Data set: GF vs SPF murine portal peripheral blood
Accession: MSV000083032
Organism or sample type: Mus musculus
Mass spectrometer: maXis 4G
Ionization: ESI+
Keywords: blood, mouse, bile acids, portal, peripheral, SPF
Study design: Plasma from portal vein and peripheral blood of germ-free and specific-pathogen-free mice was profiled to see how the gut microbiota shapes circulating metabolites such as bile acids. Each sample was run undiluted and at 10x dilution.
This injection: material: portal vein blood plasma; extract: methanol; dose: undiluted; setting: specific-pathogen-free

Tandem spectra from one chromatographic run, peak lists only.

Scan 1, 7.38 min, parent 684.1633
peaks:
  90.0660: 7
  150.0631: 8
  154.0185: 12
  229.0930: 7
  233.1205: 7
  252.9569: 6
  300.9149: 6
  339.4105: 7
  351.1529: 7
  368.0270: 9
  369.8910: 8
  434.4030: 7
  475.5524: 7
  497.1381: 11
  521.1310: 14
  539.1574: 11
  558.2207: 8
  572.6669: 7
  589.0574: 7
  594.1589: 11
  595.1652: 11
  613.3313: 7
  618.1545: 12
  646.1565: 18
  654.1870: 8
  656.1642: 100
  657.1720: 71
  658.1675: 15

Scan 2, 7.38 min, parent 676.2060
peaks:
  97.0637: 3
  206.0358: 3
  219.9897: 3
  294.0192: 3
  438.0638: 3
  496.1477: 3
  497.1463: 11
  498.1458: 25
  499.1501: 4
  500.1426: 4
  523.1492: 4
  527.6164: 3
  543.1443: 4
  555.1651: 4
  557.1602: 35
  558.1663: 21
  559.1536: 3
  568.2439: 4
  614.1871: 4
  615.1860: 7
  616.1760: 100
  617.1761: 29
  618.1869: 12
  619.1872: 3
  632.1672: 10
  656.1680: 8
  668.8791: 3
  674.1334: 7

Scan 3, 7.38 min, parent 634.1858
peaks:
  147.0128: 16
  159.0204: 19
  197.1539: 16
  225.9167: 19
  230.8371: 18
  237.0132: 19
  302.9634: 16
  307.0488: 17
  325.1080: 21
  333.1600: 18
  443.1660: 17
  463.1005: 17
  467.0974: 17
  484.9624: 17
  497.1545: 23
  498.1470: 21
  500.1359: 31
  501.1037: 21
  557.1633: 27
  560.0549: 25
  560.9740: 17
  571.1874: 19
  573.1539: 31
  603.6868: 20
  616.1850: 49
  617.1772: 28
  628.1058: 27
  632.1763: 100

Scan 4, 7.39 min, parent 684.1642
peaks:
  124.9897: 27
  133.0863: 20
  184.0709: 16
  269.1374: 19
  319.1055: 20
  372.2998: 19
  381.0684: 24
  416.2212: 16
  437.1929: 48
  438.1942: 29
  498.1664: 19
  499.1512: 23
  500.1632: 24
  521.1346: 40
  522.1393: 18
  570.6180: 16
  594.1635: 17
  595.1555: 16
  617.1486: 23
  626.1750: 16
  633.1895: 15
  636.1562: 18
  637.1426: 16
  639.6916: 18
  656.1627: 100
  657.1694: 75
  679.1371: 16
  681.1752: 15

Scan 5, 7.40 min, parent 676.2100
peaks:
  80.9517: 5
  135.0455: 4
  185.0177: 6
  314.1077: 4
  343.1803: 5
  344.1472: 4
  417.1103: 4
  422.8773: 4
  437.1939: 19
  444.9844: 5
  469.1175: 5
  497.1403: 12
  498.1475: 41
  499.1535: 13
  529.1182: 5
  555.1574: 6
  557.1628: 43
  558.1653: 20
  574.1608: 6
  579.1461: 4
  615.1750: 4
  616.1801: 100
  617.1821: 50
  618.1809: 7
  628.5427: 4
  656.1672: 11
  657.1665: 7
  674.1448: 5

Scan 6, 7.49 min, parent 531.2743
peaks:
  111.0465: 6
  114.0616: 6
  118.0876: 27
  119.0875: 100
  120.0859: 7
  133.0651: 24
  135.0791: 14
  157.0865: 7
  172.0107: 7
  237.1636: 7
  247.1254: 8
  259.9706: 9
  262.0415: 6
  308.0225: 7
  335.2026: 7
  363.6535: 7
  373.2326: 7
  388.7102: 7
  406.1212: 8
  418.8655: 6
  437.1902: 20
  438.2108: 7
  478.2546: 7
  483.9559: 7
  490.1430: 7
  490.9214: 7
  524.3484: 8
  529.2566: 8

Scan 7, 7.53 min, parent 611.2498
peaks:
  89.0595: 7
  194.1191: 8
  437.2000: 15
  468.1035: 7
  476.1821: 12
  483.1252: 16
  484.1326: 5
  485.1400: 9
  495.1429: 8
  496.1512: 14
  497.1478: 29
  498.1485: 100
  499.1536: 14
  513.1373: 14
  514.1349: 6
  526.1459: 16
  527.1511: 11
  528.1588: 8
  529.1681: 5
  538.1470: 5
  554.1276: 8
  555.1744: 11
  557.1600: 69
  558.1613: 20
  570.1986: 6
  572.1506: 25
  573.1627: 5
  611.2459: 9

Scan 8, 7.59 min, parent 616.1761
peaks:
  468.1020: 3
  475.9918: 3
  483.1334: 4
  485.1374: 5
  496.1475: 4
  497.1437: 10
  498.1483: 42
  499.1534: 18
  500.1562: 4
  511.1184: 3
  512.1248: 3
  513.1393: 7
  525.1345: 3
  526.1547: 7
  527.1522: 5
  528.1617: 5
  540.0073: 3
  554.1375: 2
  555.1598: 6
  557.1609: 39
  558.1642: 11
  559.1595: 3
  572.1492: 16
  573.1470: 9
  574.1624: 4
  586.1639: 3
  614.1650: 31
  616.1771: 100

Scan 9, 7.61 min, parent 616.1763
peaks:
  261.0402: 4
  437.1924: 4
  468.1018: 4
  470.1124: 8
  481.1057: 5
  483.1237: 7
  485.1515: 4
  486.1461: 7
  497.1422: 13
  498.1492: 42
  499.1518: 20
  500.1596: 5
  512.1368: 4
  513.1404: 6
  514.1426: 5
  526.1445: 10
  527.1497: 7
  528.1662: 6
  554.1487: 4
  555.1627: 4
  557.1606: 48
  558.1659: 20
  572.1558: 25
  573.1519: 8
  586.1656: 7
  587.1664: 4
  614.1641: 52
  616.1752: 100

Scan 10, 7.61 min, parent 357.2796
peaks:
  83.0853: 6
  97.0657: 7
  99.0457: 9
  121.1035: 15
  133.1022: 9
  135.1176: 11
  147.1152: 12
  155.9851: 6
  159.1156: 15
  161.1348: 15
  169.1360: 7
  171.1181: 11
  175.0278: 6
  181.1263: 10
  187.1153: 6
  199.0322: 6
  209.9506: 6
  211.1562: 7
  212.1193: 6
  235.1703: 6
  247.1688: 8
  251.1394: 7
  256.2228: 6
  261.1908: 8
  275.2079: 10
  282.0592: 6
  309.0763: 7
  357.2771: 100

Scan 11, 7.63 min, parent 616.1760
peaks:
  359.2613: 5
  456.0950: 4
  470.1221: 9
  483.1202: 5
  484.1275: 6
  485.1400: 8
  496.1392: 9
  497.1446: 15
  498.1524: 52
  499.1516: 22
  500.1585: 4
  510.1537: 6
  511.1304: 6
  512.1337: 9
  513.1324: 7
  514.1332: 6
  526.1458: 14
  527.1487: 14
  528.1735: 5
  555.1382: 4
  556.1625: 4
  557.1613: 55
  558.1646: 14
  572.1485: 36
  573.1548: 13
  574.1589: 4
  614.1597: 59
  616.1756: 100

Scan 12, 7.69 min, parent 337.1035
peaks:
  105.0711: 3
  124.9985: 4
  128.0658: 3
  131.0016: 3
  139.0100: 5
  148.0521: 3
  160.9934: 3
  162.0623: 5
  184.8285: 3
  186.9839: 4
  192.9981: 4
  195.1046: 3
  208.0809: 4
  226.8596: 3
  240.0995: 4
  243.8426: 4
  249.1519: 3
  249.1843: 4
  264.9699: 3
  269.1985: 3
  277.9731: 4
  286.1145: 4
  296.8676: 3
  313.0550: 4
  330.9103: 3
  333.8831: 2
  335.2152: 11
  337.1028: 100

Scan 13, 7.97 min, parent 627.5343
peaks:
  95.0881: 25
  103.0757: 17
  104.1084: 18
  107.0803: 18
  191.1292: 34
  198.1488: 18
  238.9701: 19
  279.1498: 16
  306.9589: 16
  306.9973: 16
  307.1189: 21
  313.2047: 15
  325.1885: 26
  336.0723: 16
  344.1707: 15
  355.1160: 15
  359.1483: 15
  359.1971: 15
  361.1844: 16
  379.2753: 15
  383.0177: 16
  467.1884: 16
  552.4541: 16
  597.7847: 21
  608.2633: 16
  624.0322: 45
  624.0591: 37
  627.5385: 100

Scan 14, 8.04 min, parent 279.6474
peaks:
  98.9850: 13
  118.9239: 13
  121.1085: 11
  122.0209: 11
  123.0194: 14
  131.0723: 10
  158.0384: 14
  167.0421: 10
  181.0267: 12
  182.0301: 10
  184.0791: 60
  190.0526: 11
  204.1497: 10
  204.9878: 14
  214.9305: 10
  217.0477: 12
  219.1774: 10
  223.0164: 11
  224.1094: 10
  227.0625: 11
  228.9827: 11
  237.1100: 12
  240.0978: 100
  241.1071: 13
  248.0365: 10
  256.0584: 10
  261.1341: 9
  275.0092: 12

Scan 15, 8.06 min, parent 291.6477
peaks:
  88.0360: 15
  98.9865: 17
  104.1073: 31
  105.0006: 10
  118.9192: 13
  127.0780: 11
  141.1672: 9
  154.0270: 9
  157.0913: 12
  162.9487: 13
  166.9391: 10
  181.0309: 11
  184.0740: 100
  185.0786: 11
  198.9699: 20
  205.1255: 11
  211.1004: 12
  221.0509: 8
  229.0618: 11
  240.0980: 72
  246.0838: 9
  249.1819: 25
  255.1336: 9
  263.0199: 10
  263.1017: 9
  278.0818: 8
  283.1395: 12
  285.1154: 10

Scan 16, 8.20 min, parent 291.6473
peaks:
  98.0685: 31
  104.1018: 50
  107.0832: 33
  112.9918: 77
  118.9227: 38
  131.0489: 29
  136.9349: 35
  166.9788: 28
  167.0462: 39
  172.9580: 23
  181.0300: 33
  184.0741: 100
  186.0855: 40
  198.9700: 32
  208.0842: 26
  223.0676: 30
  226.0220: 26
  231.0989: 30
  231.9642: 23
  233.0858: 31
  237.0318: 43
  240.1002: 24
  241.1042: 33
  249.1276: 37
  269.0170: 34
  269.1415: 33
  273.1242: 27
  283.1345: 29

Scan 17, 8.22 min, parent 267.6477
peaks:
  86.0974: 30
  104.1062: 10
  112.9919: 8
  118.9209: 7
  121.0385: 4
  123.0816: 4
  124.9995: 26
  131.0022: 3
  136.9333: 15
  154.9436: 5
  162.9468: 11
  166.0627: 12
  167.0450: 8
  172.9500: 3
  180.9546: 4
  181.0282: 5
  184.0743: 100
  185.0744: 5
  192.9596: 6
  198.9692: 14
  210.0840: 4
  210.9733: 5
  221.1663: 4
  228.9805: 4
  240.1008: 89
  241.1049: 8
  242.1100: 4
  258.0393: 4

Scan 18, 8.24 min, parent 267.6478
peaks:
  86.0992: 22
  104.1059: 8
  109.1035: 6
  110.9745: 4
  118.9216: 14
  121.0115: 5
  125.0004: 26
  126.1380: 3
  139.0314: 4
  154.9425: 4
  159.0481: 4
  161.9488: 5
  162.9466: 10
  166.0631: 5
  166.9948: 3
  172.9556: 8
  180.9579: 4
  181.0265: 18
  184.0722: 32
  195.0661: 4
  198.9733: 5
  211.1087: 4
  217.1261: 3
  221.1491: 4
  240.1007: 100
  249.0379: 4
  258.0403: 3
  259.1442: 4

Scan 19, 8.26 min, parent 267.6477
peaks:
  83.0874: 8
  109.1034: 8
  119.0018: 9
  124.1198: 8
  124.9979: 22
  136.9281: 6
  137.0578: 6
  139.0069: 7
  147.0697: 7
  155.0461: 17
  157.0277: 7
  162.9471: 10
  168.0421: 8
  176.0539: 11
  176.9694: 6
  184.0750: 100
  185.0726: 6
  193.1202: 6
  193.1983: 8
  194.1052: 6
  209.1291: 7
  224.1522: 8
  230.0289: 6
  240.0973: 96
  241.1152: 7
  241.8432: 8
  247.1222: 7
  247.7313: 9

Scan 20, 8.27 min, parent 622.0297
peaks:
  104.1058: 3
  183.9556: 2
  191.9610: 3
  205.9622: 2
  212.9167: 2
  225.9334: 3
  227.9278: 3
  229.9254: 3
  245.9370: 3
  246.9183: 4
  247.9301: 3
  268.9398: 4
  269.9391: 3
  287.9528: 2
  289.9463: 4
  290.9256: 3
  329.9715: 3
  333.9522: 3
  363.2847: 5
  373.9648: 2
  393.9692: 5
  413.9749: 5
  455.9894: 2
  477.9845: 2
  540.0040: 14
  541.0162: 3
  558.0315: 2
  622.0314: 100

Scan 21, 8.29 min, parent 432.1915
peaks:
  135.0746: 4
  153.0489: 5
  251.1201: 7
  313.1313: 7
  314.1316: 8
  316.1489: 5
  325.1537: 4
  327.1508: 7
  330.1709: 5
  344.1432: 4
  344.1775: 10
  345.1893: 4
  357.1328: 4
  361.1781: 6
  371.1602: 6
  372.1691: 20
  373.1766: 4
  374.1543: 6
  386.1847: 12
  387.1906: 10
  388.1685: 6
  389.1730: 9
  390.1885: 4
  404.2000: 15
  405.1994: 7
  414.1794: 21
  415.1909: 10
  432.1929: 100

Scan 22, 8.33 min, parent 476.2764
peaks:
  104.1105: 15
  118.9247: 11
  121.0125: 10
  177.1160: 13
  179.0008: 12
  179.1097: 11
  184.0746: 13
  189.1637: 11
  194.8799: 13
  195.0037: 18
  197.0772: 9
  225.0903: 9
  231.0513: 9
  240.9863: 13
  289.2248: 9
  313.2736: 25
  323.0945: 10
  337.2609: 12
  359.9661: 12
  373.1804: 11
  415.2180: 12
  417.1486: 11
  433.2326: 80
  434.2358: 12
  442.7347: 14
  473.2237: 19
  473.7256: 14
  476.2729: 100

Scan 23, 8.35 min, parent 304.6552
peaks:
  84.0481: 58
  86.0989: 47
  91.0570: 82
  104.1086: 62
  105.0046: 43
  118.9172: 39
  124.9992: 43
  128.9868: 39
  131.9754: 26
  166.0601: 57
  180.9669: 47
  181.0296: 51
  184.0716: 100
  192.9566: 68
  196.9545: 29
  198.9612: 50
  207.9341: 38
  212.2358: 51
  240.1067: 54
  275.9731: 46
  278.1724: 85

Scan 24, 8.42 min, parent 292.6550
peaks:
  82.9808: 9
  86.0975: 27
  87.0972: 9
  95.0851: 14
  104.1093: 100
  109.1009: 8
  112.9919: 29
  118.9221: 27
  128.9499: 9
  131.0023: 12
  136.9321: 36
  146.9774: 10
  149.0102: 10
  150.0468: 12
  162.9481: 19
  178.9209: 10
  180.9597: 41
  184.0742: 98
  185.0813: 11
  189.0484: 9
  192.9585: 12
  216.9753: 11
  228.9819: 14
  240.0999: 40
  241.1024: 12
  256.0056: 9
  256.1267: 8
  277.2151: 11

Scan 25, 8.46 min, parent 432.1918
peaks:
  83.0889: 9
  118.0895: 9
  134.0576: 8
  151.1141: 9
  155.0727: 8
  205.0564: 8
  240.1006: 9
  246.1118: 8
  282.0765: 12
  300.1529: 11
  311.1486: 9
  328.1484: 13
  329.1520: 23
  332.0429: 9
  344.1682: 13
  345.1559: 14
  357.1375: 15
  371.1916: 11
  372.1699: 25
  385.1496: 8
  386.1852: 9
  387.1989: 8
  388.1573: 9
  389.1635: 13
  404.2038: 59
  414.2094: 13
  415.1811: 11
  432.1901: 100

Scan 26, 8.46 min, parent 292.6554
peaks:
  86.0933: 61
  104.1061: 65
  107.0840: 26
  112.9893: 42
  118.9206: 67
  124.9997: 24
  135.0769: 35
  136.9357: 49
  161.0976: 29
  163.1515: 28
  173.0614: 41
  181.0195: 22
  184.0729: 100
  189.0141: 23
  210.9748: 23
  219.0082: 26
  224.1102: 27
  235.0319: 19
  240.1000: 37
  260.8645: 24
  265.8366: 36
  266.9048: 27
  276.0544: 25
  284.1550: 89
  284.8659: 25
  290.6817: 61
  291.1503: 24

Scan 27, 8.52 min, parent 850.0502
peaks:
  104.1090: 12
  133.0885: 14
  150.0636: 9
  165.1247: 8
  182.9677: 10
  184.0749: 21
  186.0832: 7
  213.1428: 7
  223.1011: 11
  227.9248: 20
  266.9356: 8
  460.2520: 8
  518.2405: 8
  518.3149: 17
  536.2512: 10
  536.4333: 8
  576.2170: 9
  583.9661: 8
  655.9634: 11
  675.9921: 15
  704.0967: 10
  750.4514: 9
  769.8007: 8
  807.9966: 100
  809.0256: 16
  839.0431: 12
  848.5286: 26
  850.0422: 31

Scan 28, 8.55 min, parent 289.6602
peaks:
  104.1089: 39
  107.0913: 21
  125.1338: 20
  128.9660: 15
  130.0779: 12
  130.8905: 18
  138.1379: 17
  139.0172: 14
  153.0024: 17
  157.0177: 20
  165.0267: 15
  178.9257: 16
  181.0256: 18
  184.0724: 49
  188.9276: 15
  189.0194: 16
  193.1209: 12
  211.9799: 19
  214.9373: 12
  222.9432: 14
  229.1168: 14
  237.9947: 76
  240.0984: 100
  252.9529: 13
  256.0050: 37
  269.1480: 19
  270.9726: 13
  277.1536: 37

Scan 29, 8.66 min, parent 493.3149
peaks:
  86.0946: 7
  104.1085: 19
  105.0723: 5
  123.0428: 3
  123.0816: 3
  125.0004: 9
  125.0950: 2
  127.0370: 5
  135.0053: 3
  135.0935: 3
  181.9411: 3
  184.0742: 67
  215.1248: 3
  246.1149: 3
  255.1393: 3
  260.1385: 2
  265.1033: 3
  267.9358: 3
  270.0965: 2
  285.0966: 4
  286.1326: 3
  328.6535: 4
  343.1746: 4
  388.0659: 3
  459.0659: 3
  479.3383: 5
  490.8026: 3
  493.3136: 100

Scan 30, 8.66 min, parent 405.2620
peaks:
  100.0770: 5
  101.0601: 3
  125.9867: 5
  156.9909: 4
  166.0272: 3
  171.0237: 4
  179.0472: 3
  180.0681: 4
  184.0719: 6
  185.0798: 4
  194.0834: 5
  207.1318: 3
  220.1797: 5
  243.0264: 3
  293.1009: 5
  297.7911: 3
  299.1475: 4
  301.1703: 4
  320.2141: 4
  326.0766: 7
  335.1653: 3
  337.1618: 4
  343.1827: 5
  348.1941: 5
  357.1546: 4
  362.9216: 7
  387.3251: 4
  405.2613: 100

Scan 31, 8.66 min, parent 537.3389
peaks:
  79.0546: 6
  88.0456: 6
  104.1055: 9
  130.0957: 5
  131.1020: 5
  135.1163: 6
  137.0972: 6
  148.1019: 6
  159.1148: 5
  195.0095: 5
  215.0350: 5
  234.1974: 6
  240.0371: 7
  267.0061: 5
  305.1362: 5
  306.0408: 5
  325.0524: 5
  332.2142: 5
  364.0353: 5
  379.0817: 5
  421.0783: 5
  421.3079: 8
  496.2528: 11
  507.4945: 9
  519.2692: 5
  534.3552: 9
  535.3250: 14
  537.3393: 100

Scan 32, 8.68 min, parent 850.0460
peaks:
  107.0723: 4
  127.0382: 4
  127.9858: 5
  154.9482: 5
  163.0727: 5
  184.0735: 10
  208.9219: 4
  227.9211: 4
  235.1323: 5
  236.9853: 5
  245.9366: 4
  247.1061: 4
  248.9171: 7
  294.1621: 6
  297.9224: 5
  320.9107: 4
  332.1670: 4
  339.9393: 5
  402.6885: 5
  491.1968: 4
  533.3519: 5
  562.2640: 6
  655.9708: 7
  807.9999: 100
  809.0084: 21
  809.9988: 4
  847.5164: 5
  850.0555: 15

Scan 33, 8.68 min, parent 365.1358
peaks:
  135.0818: 10
  157.0182: 11
  161.0938: 12
  165.0474: 10
  171.0107: 13
  184.0772: 12
  195.0989: 10
  195.1222: 14
  207.1267: 23
  210.8878: 11
  219.1413: 10
  222.9707: 11
  241.1063: 15
  245.0003: 10
  259.1271: 8
  265.0423: 8
  293.1403: 13
  306.0598: 9
  314.8921: 11
  317.2129: 12
  323.2323: 9
  326.1082: 11
  333.0826: 8
  345.2012: 9
  348.1981: 10
  351.0977: 9
  363.1780: 8
  365.1332: 100

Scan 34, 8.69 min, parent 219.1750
peaks:
  109.1075: 11
  120.0952: 5
  123.0101: 16
  129.9960: 9
  136.9292: 11
  136.9620: 10
  137.1008: 13
  145.0587: 9
  146.1044: 8
  161.0962: 12
  176.9508: 13
  177.0057: 11
  194.9823: 17
  219.1760: 100

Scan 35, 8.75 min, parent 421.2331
peaks:
  141.9843: 5
  142.9426: 7
  145.1577: 6
  146.9830: 14
  149.0197: 5
  161.0707: 5
  175.0279: 5
  185.0773: 5
  210.8969: 5
  210.9664: 6
  237.0922: 5
  275.1687: 7
  284.1655: 5
  319.0688: 6
  324.0750: 5
  343.1747: 5
  355.0418: 6
  355.2210: 5
  359.1817: 10
  361.3373: 7
  362.9338: 6
  365.1334: 10
  367.1478: 5
  371.9342: 6
  402.3321: 6
  405.0424: 5
  419.1838: 100
  421.2319: 56

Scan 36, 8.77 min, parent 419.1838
peaks:
  79.0551: 11
  86.0971: 13
  97.0661: 9
  101.0612: 9
  123.0797: 9
  146.9802: 9
  181.0281: 10
  192.0054: 11
  206.8565: 9
  240.1006: 11
  266.0658: 13
  320.1555: 10
  321.1339: 9
  322.2812: 9
  327.2237: 9
  331.1361: 9
  333.1866: 10
  334.1761: 9
  335.1628: 13
  337.2108: 11
  340.9343: 8
  343.1985: 11
  345.6677: 14
  359.1744: 12
  369.8731: 13
  416.7352: 11
  417.2080: 8
  419.1814: 100

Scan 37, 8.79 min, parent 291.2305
peaks:
  79.0558: 7
  99.0799: 6
  104.1090: 8
  112.9909: 6
  172.9998: 6
  180.9585: 6
  184.0719: 10
  192.9503: 4
  202.8734: 5
  203.1064: 8
  205.0338: 6
  213.0407: 4
  217.1190: 8
  224.1242: 6
  228.9777: 5
  233.0184: 5
  267.0379: 4
  285.1444: 7
  287.9215: 7
  291.2334: 100

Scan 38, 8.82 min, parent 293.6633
peaks:
  79.0574: 36
  93.0669: 24
  100.0863: 24
  104.1064: 100
  107.0825: 29
  109.0636: 26
  112.9928: 38
  125.0958: 29
  127.0096: 26
  130.9981: 34
  136.9343: 33
  139.0276: 45
  142.0794: 26
  178.0900: 26
  180.9585: 42
  184.0732: 38
  185.0795: 24
  195.1741: 38
  198.9705: 43
  207.1339: 24
  235.0902: 26
  240.1057: 26
  248.1076: 24
  254.0527: 31
  266.1560: 29
  278.2287: 41
  282.0021: 29
  285.1660: 38

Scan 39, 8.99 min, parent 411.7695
peaks:
  132.1022: 14
  133.0302: 14
  134.0670: 15
  160.9282: 14
  172.9471: 17
  184.0751: 28
  189.1088: 14
  195.1390: 15
  215.1327: 15
  232.0308: 15
  241.1457: 17
  252.0281: 17
  254.9371: 15
  279.1497: 17
  279.8911: 15
  312.2941: 20
  326.2069: 15
  331.2109: 37
  333.0807: 14
  335.1890: 20
  337.2093: 60
  338.2096: 32
  339.2190: 30
  345.2066: 72
  346.2150: 53
  349.1985: 20
  362.2469: 16
  363.2195: 100

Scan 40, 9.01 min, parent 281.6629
peaks:
  86.0982: 14
  107.0853: 6
  112.0168: 5
  118.9213: 22
  127.0004: 7
  136.9309: 9
  139.0101: 6
  149.0234: 15
  150.0314: 8
  155.0382: 5
  162.9468: 12
  166.0627: 11
  167.0458: 6
  181.0247: 9
  184.0717: 41
  187.0827: 7
  189.0473: 5
  198.9665: 6
  203.0897: 5
  207.0906: 6
  225.0794: 5
  225.1214: 6
  240.0987: 100
  241.1057: 10
  267.1201: 9

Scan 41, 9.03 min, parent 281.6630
peaks:
  86.0977: 12
  104.1089: 15
  112.9905: 17
  115.0065: 15
  118.9215: 30
  119.9257: 15
  124.9999: 65
  126.0046: 13
  135.1120: 15
  135.9223: 24
  136.9310: 23
  137.1304: 18
  139.0353: 14
  149.0246: 14
  150.0262: 29
  162.9487: 17
  173.0490: 12
  180.9577: 23
  181.0272: 22
  184.0762: 100
  188.1358: 15
  223.0957: 20
  228.9844: 13
  240.0260: 15
  240.1001: 97
  241.0464: 16
  242.0931: 14
  263.1561: 15

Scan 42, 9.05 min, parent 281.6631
peaks:
  84.9606: 10
  86.0941: 11
  99.9866: 16
  118.9262: 8
  129.1187: 9
  136.9340: 8
  143.0033: 13
  149.0105: 12
  165.0315: 14
  166.0611: 10
  166.8972: 10
  167.0507: 13
  167.1816: 7
  184.0751: 100
  212.1494: 12
  216.9748: 14
  219.1766: 11
  222.1183: 13
  240.1000: 49
  241.0885: 7
  246.9660: 13
  247.9649: 12
  250.0169: 12
  258.0551: 12
  263.2347: 9
  275.0818: 14
  280.0979: 7

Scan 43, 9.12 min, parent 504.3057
peaks:
  76.0835: 25
  80.9473: 19
  102.0681: 18
  120.9680: 15
  147.0382: 17
  165.0960: 14
  172.9517: 16
  181.0938: 15
  184.0710: 27
  223.0639: 17
  293.1733: 20
  341.3244: 14
  351.1704: 19
  361.1021: 15
  367.3208: 15
  374.8392: 14
  411.7620: 17
  412.6507: 16
  425.3123: 17
  443.2657: 20
  445.2608: 16
  461.2624: 100
  462.2036: 18
  462.2657: 25
  480.3401: 16
  496.1807: 18
  502.3342: 25
  504.3029: 57

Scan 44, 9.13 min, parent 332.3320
peaks:
  83.0879: 9
  99.9903: 8
  109.1022: 8
  131.0005: 12
  145.9760: 8
  149.0603: 10
  162.9488: 19
  171.9256: 11
  184.0744: 15
  196.9310: 16
  206.9275: 9
  218.8655: 9
  239.1983: 9
  240.1060: 11
  240.2755: 27
  242.0706: 8
  256.0205: 23
  274.0127: 9
  283.2633: 8
  285.0162: 10
  293.9322: 8
  294.2808: 8
  299.1734: 11
  299.6765: 12
  308.1563: 7
  313.0392: 7
  314.0292: 13
  332.3304: 100

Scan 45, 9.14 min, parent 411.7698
peaks:
  85.1039: 16
  86.0991: 16
  107.0883: 19
  111.0808: 28
  124.9934: 15
  135.0781: 26
  153.0231: 18
  162.9525: 15
  171.0361: 21
  184.0727: 27
  227.1394: 16
  235.0362: 16
  247.1410: 18
  254.9318: 19
  255.1399: 15
  266.2820: 15
  282.1632: 19
  302.1675: 17
  312.1640: 16
  319.1974: 61
  323.2263: 18
  328.8442: 19
  345.2147: 100
  346.2161: 46
  359.2163: 17
  363.2184: 47
  409.1923: 15
  411.7695: 19

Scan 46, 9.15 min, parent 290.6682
peaks:
  81.0720: 31
  86.1024: 33
  104.1094: 52
  112.9926: 35
  115.0755: 48
  116.9853: 34
  118.9167: 42
  125.0015: 29
  127.0056: 34
  148.0409: 41
  156.9784: 29
  165.0217: 46
  182.9493: 30
  184.0739: 56
  187.0662: 30
  190.9297: 28
  192.9531: 59
  196.9261: 33
  206.9261: 40
  210.9704: 27
  226.0158: 31
  229.9885: 34
  252.9602: 32
  256.0026: 100
  256.9135: 34
  257.9944: 37
  274.9865: 30
  289.1385: 36

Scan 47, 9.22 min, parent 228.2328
peaks:
  83.0880: 11
  93.8625: 9
  99.1160: 22
  109.0979: 12
  111.1179: 7
  121.1012: 11
  124.0832: 14
  128.9576: 17
  135.1209: 16
  143.1038: 13
  163.1502: 11
  163.9433: 6
  168.0961: 13
  181.1228: 11
  181.1526: 10
  185.0412: 8
  204.9663: 10
  210.1724: 12
  222.9699: 7
  228.2339: 100

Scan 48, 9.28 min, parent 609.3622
peaks:
  104.1090: 2
  116.0643: 1
  121.1002: 2
  133.0880: 1
  169.0500: 1
  170.0947: 1
  176.1257: 1
  183.0627: 2
  184.0744: 5
  202.1203: 1
  221.0698: 1
  237.1339: 2
  271.1566: 2
  285.1022: 2
  297.0673: 1
  305.1839: 1
  322.2529: 2
  380.2347: 2
  400.2737: 1
  411.7725: 1
  537.2691: 2
  546.3427: 1
  547.2643: 2
  554.1728: 2
  586.0874: 2
  606.3422: 1
  606.4132: 4
  609.3618: 100

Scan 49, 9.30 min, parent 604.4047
peaks:
  83.0519: 5
  89.0607: 10
  133.0868: 10
  147.0830: 7
  149.0969: 5
  151.0923: 5
  155.0345: 6
  165.0916: 5
  170.0554: 4
  177.1216: 6
  184.0777: 9
  205.1491: 6
  209.1205: 5
  220.9356: 4
  233.1880: 9
  251.0956: 5
  280.1776: 5
  341.2992: 6
  447.2582: 6
  451.2730: 5
  546.3395: 6
  559.3969: 5
  561.3900: 4
  563.3517: 7
  583.3295: 5
  601.2744: 5
  602.3433: 5
  604.4060: 100

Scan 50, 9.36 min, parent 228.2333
peaks:
  95.0867: 6
  99.0780: 7
  105.9338: 5
  110.1032: 7
  142.0151: 7
  146.9663: 6
  167.0730: 9
  185.9490: 10
  197.0752: 6
  209.1882: 7
  226.0452: 3
  228.2331: 100

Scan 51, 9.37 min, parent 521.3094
peaks:
  86.0988: 1
  101.0989: 1
  104.1081: 17
  123.0829: 1
  125.0000: 7
  166.0613: 2
  184.0745: 66
  185.0759: 4
  236.9633: 1
  279.1154: 1
  341.3033: 2
  411.7760: 2
  439.2549: 1
  502.3376: 2
  506.3649: 7
  519.3072: 1
  521.3077: 100
